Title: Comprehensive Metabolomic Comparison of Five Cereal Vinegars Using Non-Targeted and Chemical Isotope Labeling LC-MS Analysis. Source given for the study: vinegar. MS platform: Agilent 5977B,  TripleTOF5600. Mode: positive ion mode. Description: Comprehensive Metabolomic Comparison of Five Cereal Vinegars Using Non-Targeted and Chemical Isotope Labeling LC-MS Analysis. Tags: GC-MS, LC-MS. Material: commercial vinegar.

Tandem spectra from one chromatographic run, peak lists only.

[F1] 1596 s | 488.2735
MZ	rel. int.
70.0672	29
226.1425	4
263.1138	3
263.1390	100
323.1961	16
323.2161	5
488.2663	13

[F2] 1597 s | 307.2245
MZ	rel. int.
55.0549	9
57.0750	27
69.0741	49
82.9927	100
91.0556	11
105.0680	12
111.1132	87
140.9165	14
145.8619	57
219.8548	18

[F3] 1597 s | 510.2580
MZ	rel. int.
363.1476	13
363.1765	100
363.1983	52

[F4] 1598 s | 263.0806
MZ	rel. int.
84.9650	11
90.8995	4
140.0487	62
140.0577	9
167.0583	100
185.0777	21

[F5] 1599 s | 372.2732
MZ	rel. int.
73.0483	30
248.9864	16
249.9833	19
250.9651	25
251.9699	50
266.0258	16
266.9966	40
267.9990	100
282.0477	24
356.0689	62

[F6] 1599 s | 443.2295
MZ	rel. int.
188.1430	13
211.0718	28
233.0774	7
239.0994	41
265.1172	20
279.1219	35
279.1416	12
397.2479	29
415.1964	25
443.2269	100

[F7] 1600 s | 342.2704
MZ	rel. int.
77.0416	10
84.9575	5
127.0091	67
153.0658	28
166.0737	7
213.0800	5
255.1206	54
281.0393	13
301.1380	100

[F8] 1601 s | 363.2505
MZ	rel. int.
57.0710	13
147.1193	29
148.1211	29
149.0263	36
212.1313	17
212.1417	69
217.0549	100
251.0396	19
261.0441	95
345.2469	44

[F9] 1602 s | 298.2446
MZ	rel. int.
56.9698	10
74.9282	6
84.9647	8
191.0003	9
192.0019	29
208.0261	19
249.9821	66
266.0084	7
266.0296	40
282.0547	100

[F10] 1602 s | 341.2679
MZ	rel. int.
79.0544	11
91.0510	29
107.0899	19
152.0654	100
165.0698	62
215.0230	9
228.0939	9
229.0397	55
247.0480	33
265.0634	29

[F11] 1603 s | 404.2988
MZ	rel. int.
79.0557	7
173.1176	16
199.1086	18
217.0558	43
261.0474	33
274.1793	21
363.1011	32
368.0642	12
386.0845	49
404.2995	100

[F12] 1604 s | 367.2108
MZ	rel. int.
119.0873	30
180.1373	37
193.0054	100
222.1804	28
237.1354	14

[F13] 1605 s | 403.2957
MZ	rel. int.
81.0733	90
114.0872	100
129.0195	32
157.0157	35
218.1151	41
255.1724	30
313.1011	33
344.2581	69
385.0669	55
385.0800	28

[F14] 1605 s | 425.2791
MZ	rel. int.
166.0840	7
425.2823	100

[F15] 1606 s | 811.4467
MZ	rel. int.
235.1642	30
261.1826	23
393.3165	14
437.3361	100
437.3586	43
455.3437	83
455.3644	74
613.3665	60
613.3903	81
631.3433	24

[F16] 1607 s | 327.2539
MZ	rel. int.
77.0388	9
80.9745	21
98.9847	100
151.0503	6
152.0614	27
168.0552	16
174.9923	29
215.0267	28
233.0254	10
251.0465	19

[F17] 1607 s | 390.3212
MZ	rel. int.
73.0495	25
250.9810	11
252.9735	15
266.9950	17
267.0184	21
268.9932	62
357.0625	100
357.0898	15
373.0753	29
373.1139	17

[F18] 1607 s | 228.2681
MZ	rel. int.
55.0570	10
55.0623	8
56.9473	15
57.0705	10
60.0838	5
67.0610	11
81.0691	15
95.0957	7
228.2661	100

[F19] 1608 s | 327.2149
MZ	rel. int.
77.0388	6
80.9771	10
98.9843	100
152.0607	35
174.9933	4
215.0277	18
233.0266	7
251.0414	30

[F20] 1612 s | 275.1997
MZ	rel. int.
51.0242	8
55.9350	4
84.9606	38
103.0570	5
137.0986	19
140.9206	19
201.0421	76
202.0513	100
214.9165	31

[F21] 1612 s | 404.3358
MZ	rel. int.
175.0155	48
227.0403	3
231.0744	6
275.0661	14
331.1293	100
387.1927	40
387.2179	5

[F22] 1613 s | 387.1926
MZ	rel. int.
83.0515	4
147.1128	3
175.0154	84
227.0501	5
231.0754	9
275.0666	18
331.1291	100
387.1922	15

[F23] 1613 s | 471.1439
MZ	rel. int.
171.0007	11
212.9605	17
269.0136	3
269.0333	7
325.0874	100
425.1465	38
471.1482	34

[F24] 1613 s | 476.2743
MZ	rel. int.
83.0500	5
90.0926	31
175.0066	16
175.0195	5
275.0807	40
331.1265	100
331.1432	18
387.1902	51
388.1711	10
431.1907	5

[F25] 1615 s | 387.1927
MZ	rel. int.
77.0390	4
147.1143	4
157.0039	4
175.0153	100
227.0434	8
231.0793	9
275.0648	19
331.1296	94
387.1924	19

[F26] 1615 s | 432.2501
MZ	rel. int.
175.0149	40
227.0372	5
231.0737	8
275.0687	13
331.1290	100
387.1905	72
432.2538	3

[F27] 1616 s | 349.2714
MZ	rel. int.
56.9683	4
72.9393	7
84.9605	5
91.0568	32
149.0306	7
349.2662	100

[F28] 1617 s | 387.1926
MZ	rel. int.
77.0401	3
83.0515	3
175.0153	73
227.0470	5
231.0779	8
275.0696	16
331.1308	100
387.1884	23

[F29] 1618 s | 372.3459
MZ	rel. int.
73.0497	20
74.0469	15
223.9352	17
250.9697	17
251.9724	28
266.0277	16
266.9987	25
267.9988	100
282.0428	11
356.0677	43

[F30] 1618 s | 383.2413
MZ	rel. int.
81.0719	25
109.0617	57
179.1047	24
337.2001	100

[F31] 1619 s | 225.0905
MZ	rel. int.
77.0419	6
84.0427	6
101.9489	20
114.9997	5
120.9968	4
135.0141	8
164.9709	11
193.0007	69
193.0685	12
209.0312	100

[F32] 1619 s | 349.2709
MZ	rel. int.
91.0531	39
220.8701	8
349.2729	100

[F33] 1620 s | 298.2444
MZ	rel. int.
67.0582	15
73.0466	11
191.9957	34
203.9882	10
206.0048	10
249.9695	8
249.9896	59
266.0204	80
282.0475	100
282.0601	16

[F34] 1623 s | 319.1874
MZ	rel. int.
109.0978	19
156.9832	12
157.0512	9
167.0003	9
263.0011	15
319.1863	100

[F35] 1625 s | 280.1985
MZ	rel. int.
65.0396	8
66.0430	4
84.9603	4
121.0283	23
122.0330	7
149.0197	100
150.0256	96
201.0368	5
201.0472	6
202.0429	23

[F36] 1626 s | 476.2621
MZ	rel. int.
91.0569	6
93.0718	6
107.0879	33
119.0854	98
129.0585	7
135.0796	37
230.8837	10
281.1350	24
415.2102	100
476.2551	24

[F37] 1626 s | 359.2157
MZ	rel. int.
67.0570	3
253.1175	6
323.2036	100

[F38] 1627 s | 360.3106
MZ	rel. int.
140.0525	10
166.0531	11
167.0556	100
239.1041	13
254.1174	5
314.1196	31

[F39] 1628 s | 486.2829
MZ	rel. int.
72.0818	100
119.0831	26
242.1488	16
415.2207	24
441.2057	5

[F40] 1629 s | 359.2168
MZ	rel. int.
77.0403	5
95.0854	16
241.1196	100
253.1140	36
321.1623	10
323.1901	60
323.2003	20
341.1893	41
341.2238	31

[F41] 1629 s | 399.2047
MZ	rel. int.
221.0918	3
223.0997	82
241.1065	8
317.1863	4
335.1889	23
353.1962	100

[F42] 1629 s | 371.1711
MZ	rel. int.
73.0482	32
133.0119	9
178.9649	8
222.9348	7
248.9875	15
250.9659	53
265.0206	18
266.9987	100
281.0522	23
355.0705	32

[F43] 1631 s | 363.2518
MZ	rel. int.
57.0759	10
71.9516	9
84.9559	7
132.0598	12
149.0149	15
204.9829	7
217.0523	41
251.0498	12
261.0391	100
285.1802	9

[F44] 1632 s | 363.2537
MZ	rel. int.
56.9684	19
84.9605	13
149.0280	21
160.9911	29
181.9996	8
204.9801	12
217.0512	38
251.0469	47
261.0436	100
363.2534	74

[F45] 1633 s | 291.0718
MZ	rel. int.
84.9754	7
88.9509	7
95.0882	11
105.0723	7
144.9745	33
161.0590	7
172.9706	6
188.9671	100
231.0102	13
263.1824	5

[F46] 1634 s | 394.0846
MZ	rel. int.
150.0227	28
150.0357	7
173.1230	22
223.0986	34
316.2380	100
376.2507	33

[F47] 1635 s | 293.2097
MZ	rel. int.
79.0500	9
81.0706	38
84.9615	68
91.0567	100
98.9741	42
149.0167	51
149.0261	38
201.0358	74

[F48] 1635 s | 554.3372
MZ	rel. int.
188.0496	32
333.1555	21
334.1511	100
334.1802	16
335.1523	48

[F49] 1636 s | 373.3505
MZ	rel. int.
73.0483	31
224.9337	8
250.9669	23
250.9851	21
252.9668	40
266.9976	31
267.9993	16
268.9964	100
283.0487	22
357.0722	52

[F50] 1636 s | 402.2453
MZ	rel. int.
180.0692	4
242.1593	10
243.1522	100
257.1764	56
367.2337	6

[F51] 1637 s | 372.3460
MZ	rel. int.
73.0480	39
74.0510	15
249.9889	29
250.9633	40
251.9645	45
266.9984	70
268.0001	100
269.9808	14
282.0567	18
356.0701	56

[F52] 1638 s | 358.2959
MZ	rel. int.
71.0854	12
98.9847	15
152.0656	22
165.0827	13
225.0762	30
229.0379	30
305.2021	9
341.0776	47
341.0872	100
341.0957	94

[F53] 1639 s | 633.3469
MZ	rel. int.
161.1342	5
191.1420	15
232.1387	4
318.1395	3
321.1837	12
450.2156	4
506.2600	100

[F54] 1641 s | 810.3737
MZ	rel. int.
155.0713	45
173.0729	21
241.1086	17
259.1210	23
345.1592	13
431.1881	18
431.2032	22
517.2388	12
621.2744	17
810.3729	100

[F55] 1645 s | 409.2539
MZ	rel. int.
149.0252	37
196.0634	64
217.8599	89
272.8661	100

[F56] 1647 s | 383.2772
MZ	rel. int.
59.0561	1
77.0434	2
79.0556	1
109.0674	3
208.9746	4
222.0775	2
303.2291	2
319.1914	2
342.2243	2
383.2751	100

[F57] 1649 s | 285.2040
MZ	rel. int.
55.9385	19
72.9386	11
74.9384	23
95.0833	13
150.0641	32
151.1102	16
167.9508	34
174.8601	34
197.8826	64
285.2056	100

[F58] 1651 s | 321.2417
MZ	rel. int.
67.0579	14
84.9608	27
149.0254	16
156.8837	22
172.8619	20
207.0312	16
207.0735	11
215.1295	11
238.8597	13
321.2398	100

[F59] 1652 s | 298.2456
MZ	rel. int.
73.0522	18
190.9994	15
192.0024	29
206.0281	42
207.0345	19
249.9779	16
249.9856	77
266.0183	100
281.0513	15
282.0499	92

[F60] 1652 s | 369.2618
MZ	rel. int.
67.0599	76
81.0723	90
105.0717	55
109.0978	56
137.1374	62
147.1192	81
151.0159	49
239.0031	41
279.2368	100
327.0730	96

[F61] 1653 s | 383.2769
MZ	rel. int.
67.0582	29
81.0736	99
93.0733	80
95.0508	100
109.0669	90
135.1182	55
149.1329	58
209.1870	69
318.9294	42
342.2454	88

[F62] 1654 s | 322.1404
MZ	rel. int.
55.9368	18
56.9661	22
72.9405	15
84.9579	11
98.9855	23
136.0747	27
216.1783	17
220.8547	39
234.8490	40
322.1362	100

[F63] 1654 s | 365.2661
MZ	rel. int.
79.0564	4
81.0692	2
84.9625	2
93.0665	1
109.0640	3
179.1040	2
277.9193	4
347.2464	2
365.2607	100

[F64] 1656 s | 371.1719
MZ	rel. int.
73.0482	32
129.0531	5
207.0302	5
222.9366	7
248.9881	15
250.9670	48
265.0180	12
266.9984	100
281.0500	20
355.0698	43

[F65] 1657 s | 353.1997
MZ	rel. int.
216.8613	29
223.0661	15
241.0648	62
241.0845	31
283.1607	33
335.1696	36
335.1778	100
335.1978	100
335.2144	36

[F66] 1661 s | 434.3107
MZ	rel. int.
159.1148	39
161.1340	28
261.2250	78
279.2314	56
297.2268	17
297.2484	20
303.2342	31
321.2456	39
399.2691	100
399.2870	40

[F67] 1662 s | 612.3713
MZ	rel. int.
221.0777	28
267.9976	23
281.0434	30
282.0576	26
355.0653	63
356.0652	43
357.0682	100
401.9853	28
595.3580	35
612.3666	42

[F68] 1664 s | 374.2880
MZ	rel. int.
73.0469	43
98.9835	81
253.9716	43
268.0158	48
268.9825	62
269.9919	76
270.0050	40
283.0461	32
358.0763	91
374.2874	100

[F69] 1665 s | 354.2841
MZ	rel. int.
57.0755	6
59.0521	40
87.0462	21
89.0620	6
101.0950	9
103.0761	100
107.0717	7
163.1358	15
175.1285	8
354.2859	11

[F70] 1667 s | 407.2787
MZ	rel. int.
57.0720	3
230.8030	7
347.2733	15
389.3143	4
407.2769	100

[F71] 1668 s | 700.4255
MZ	rel. int.
131.0843	4
133.0793	4
147.0796	8
223.0816	10
341.0084	26
683.3840	100
683.4370	36
700.4260	83

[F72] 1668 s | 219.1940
MZ	rel. int.
56.9698	5
85.0806	24
111.0977	7
118.9212	21
121.1035	14
133.0991	7
145.1046	15
161.1383	8
201.1221	100
203.1375	27

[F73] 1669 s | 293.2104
MZ	rel. int.
55.0575	11
84.9597	7
91.0591	52
149.0201	18
149.0312	27
156.9768	27
210.8976	11
293.2140	100

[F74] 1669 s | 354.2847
MZ	rel. int.
59.0527	35
87.0411	24
89.0621	11
103.0767	100
163.1246	7
175.1270	17

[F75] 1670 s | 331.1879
MZ	rel. int.
80.9740	5
98.9822	100

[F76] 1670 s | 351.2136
MZ	rel. int.
88.0627	18
88.0726	70
115.0949	100
172.1198	73
333.1901	34

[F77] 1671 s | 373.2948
MZ	rel. int.
73.0487	42
250.9647	14
250.9843	17
251.9658	12
252.9666	42
266.9994	50
267.9974	18
268.9973	100
283.0558	24
357.0700	77

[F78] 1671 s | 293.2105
MZ	rel. int.
84.9597	25
91.0517	100
91.0624	17
95.0814	34
110.9869	24
143.8645	14
149.0203	66
191.9357	24
201.0435	25
237.1031	27

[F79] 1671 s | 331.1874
MZ	rel. int.
80.9759	28
81.0717	7
98.9849	100
139.0516	9
176.9845	4
313.0300	26
313.0478	15
331.1892	34

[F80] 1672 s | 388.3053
MZ	rel. int.
73.0493	25
129.0565	9
147.0604	7
248.9883	12
250.9668	34
265.0191	14
267.0008	100
281.0508	13
355.0691	95
371.1102	7

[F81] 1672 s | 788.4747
MZ	rel. int.
105.0710	3
121.0607	1
131.0740	4
133.0827	1
251.1467	6
397.2632	4
771.4577	25
788.4752	100

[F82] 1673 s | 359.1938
MZ	rel. int.
146.0828	17
196.8539	26
201.0500	23
225.8244	14
229.0402	14
230.8076	28
253.8199	18
271.8324	19
342.0838	21
342.1002	100

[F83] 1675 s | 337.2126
MZ	rel. int.
122.0975	40
132.0858	20
150.0960	70
156.9830	19
224.9068	23
235.1765	100
235.1897	29
273.2195	19
309.2217	20
337.2104	25

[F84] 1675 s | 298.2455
MZ	rel. int.
73.0497	13
163.9657	11
191.9991	24
206.0138	45
208.0360	27
249.9763	11
249.9882	45
266.0064	23
266.0257	22
282.0469	100

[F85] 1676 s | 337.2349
MZ	rel. int.
80.0539	5
122.0969	15
132.0844	10
136.1141	3
150.0927	5
235.1834	26
235.1894	4
337.2346	100

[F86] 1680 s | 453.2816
MZ	rel. int.
393.2333	9
393.2703	2
453.2778	100

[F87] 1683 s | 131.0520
MZ	rel. int.
55.9390	19
56.0546	7
56.9676	12
63.9280	6
71.9309	65
72.9383	100
77.0363	14
78.0448	15
89.9389	23
103.0534	6

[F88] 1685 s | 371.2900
MZ	rel. int.
73.0481	32
129.0539	6
222.9354	9
248.9879	17
250.9675	45
265.0197	13
266.9976	100
268.2622	78
281.0490	17
355.0698	38

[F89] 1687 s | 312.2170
MZ	rel. int.
73.0308	12
84.9571	13
97.9693	42
154.0581	71
178.9055	38
196.9111	100
208.0321	21

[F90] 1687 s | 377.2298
MZ	rel. int.
274.1346	4
377.2340	100

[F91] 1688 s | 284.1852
MZ	rel. int.
77.0401	31
89.0635	4
105.0335	52
149.0575	100

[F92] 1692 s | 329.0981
MZ	rel. int.
62.9647	3
80.9766	6
98.9846	100
174.9904	15
208.8993	3
246.8667	3
314.0640	5
329.0992	11

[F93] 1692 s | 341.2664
MZ	rel. int.
65.0409	18
91.0569	22
151.0480	19
152.0620	100
165.0734	68
215.0257	28
229.0410	86
233.0420	19
251.0451	40
265.0627	22

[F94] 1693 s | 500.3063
MZ	rel. int.
86.1025	9
214.1521	12
242.1311	25
242.1563	100
256.1614	19
270.1439	15
270.1615	15
348.1466	4
437.3689	20

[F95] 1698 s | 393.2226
MZ	rel. int.
149.0275	100
150.0227	75
184.8869	19
309.2011	48
333.2127	100
375.2191	53

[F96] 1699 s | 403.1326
MZ	rel. int.
65.0418	22
113.9618	66
139.0080	20
146.9875	21
193.9188	62
241.1374	33
295.0796	29
325.8462	23
367.0871	49
385.0763	100

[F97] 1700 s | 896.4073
MZ	rel. int.
69.0378	12
155.0668	21
155.0755	17
259.1143	10
327.1378	19
431.1740	4
879.3823	29
896.4103	100

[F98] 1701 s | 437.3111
MZ	rel. int.
57.0734	18
150.0194	13
207.1123	6
237.1142	10
308.1919	67
374.2244	8
374.2390	66
377.2170	17
392.2498	100
437.3172	14

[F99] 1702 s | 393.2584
MZ	rel. int.
57.0724	12
149.0194	80
149.0316	13
150.0244	100
151.0316	41
224.1416	16
291.1845	18
375.2435	52
393.2631	33

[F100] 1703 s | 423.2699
MZ	rel. int.
150.0316	3
423.2717	100

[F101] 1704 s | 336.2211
MZ	rel. int.
72.9340	26
84.9617	36
199.1297	85
200.1377	21
219.8992	22
276.8934	100

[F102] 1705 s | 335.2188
MZ	rel. int.
67.0581	5
149.0232	100
199.1404	28
200.1344	38
317.2065	36

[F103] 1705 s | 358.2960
MZ	rel. int.
72.0824	7
87.0413	11
115.0442	3
152.0677	7
247.0583	4
341.0773	24
341.0992	100

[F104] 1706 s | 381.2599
MZ	rel. int.
222.1869	100
262.0358	20

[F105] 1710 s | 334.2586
MZ	rel. int.
67.0556	5
109.1022	12
199.1328	100

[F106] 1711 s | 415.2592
MZ	rel. int.
91.0535	11
119.0859	58
143.0824	7
171.0810	6
172.0988	7
188.1075	12
200.1035	12
256.1706	100
284.1746	14
316.9844	4

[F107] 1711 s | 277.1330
MZ	rel. int.
84.9607	3
151.0601	5
178.0676	9
205.0730	100
206.0829	62
207.0907	4
234.0780	89
235.0869	26
277.1334	78

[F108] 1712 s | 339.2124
MZ	rel. int.
56.9437	3
339.2108	100

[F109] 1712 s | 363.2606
MZ	rel. int.
135.0916	27
217.0521	100
218.1832	19
251.0473	16
261.0338	32
261.0588	21
279.0591	16
317.2726	41
345.2469	88
345.2635	22

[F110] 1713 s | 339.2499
MZ	rel. int.
57.0716	16
90.9016	41
101.0574	44
339.2453	100

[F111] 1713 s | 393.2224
MZ	rel. int.
149.0233	25
151.0278	30
156.8861	10
393.2213	100

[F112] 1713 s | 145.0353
MZ	rel. int.
56.9698	12
57.0375	5
60.9887	19
62.9323	29
62.9838	100
91.0530	9
104.0112	7

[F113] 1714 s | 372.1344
MZ	rel. int.
73.0490	36
248.9859	23
249.9827	16
250.9672	26
251.9656	66
266.9976	61
267.9992	100
281.0510	20
282.0486	32
356.0719	39

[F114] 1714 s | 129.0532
MZ	rel. int.
55.9363	100
59.9321	11
69.0677	6
70.9416	16
71.9316	41
84.0744	4

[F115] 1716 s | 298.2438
MZ	rel. int.
192.0033	19
206.0183	17
207.0148	16
207.0341	4
208.0350	14
248.9921	13
249.9865	89
266.0226	33
282.0355	30
282.0509	100

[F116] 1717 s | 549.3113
MZ	rel. int.
133.0600	38
189.1180	30
285.1069	37
531.3266	100

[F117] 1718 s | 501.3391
MZ	rel. int.
57.0739	29
133.0665	100
149.0773	26
151.0773	37
189.1211	52
189.1312	28
207.1330	38
221.1407	20
245.1966	16
279.1983	22

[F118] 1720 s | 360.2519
MZ	rel. int.
101.0226	41
124.1218	15
269.1866	89
271.2009	100
271.2176	22
315.2013	72
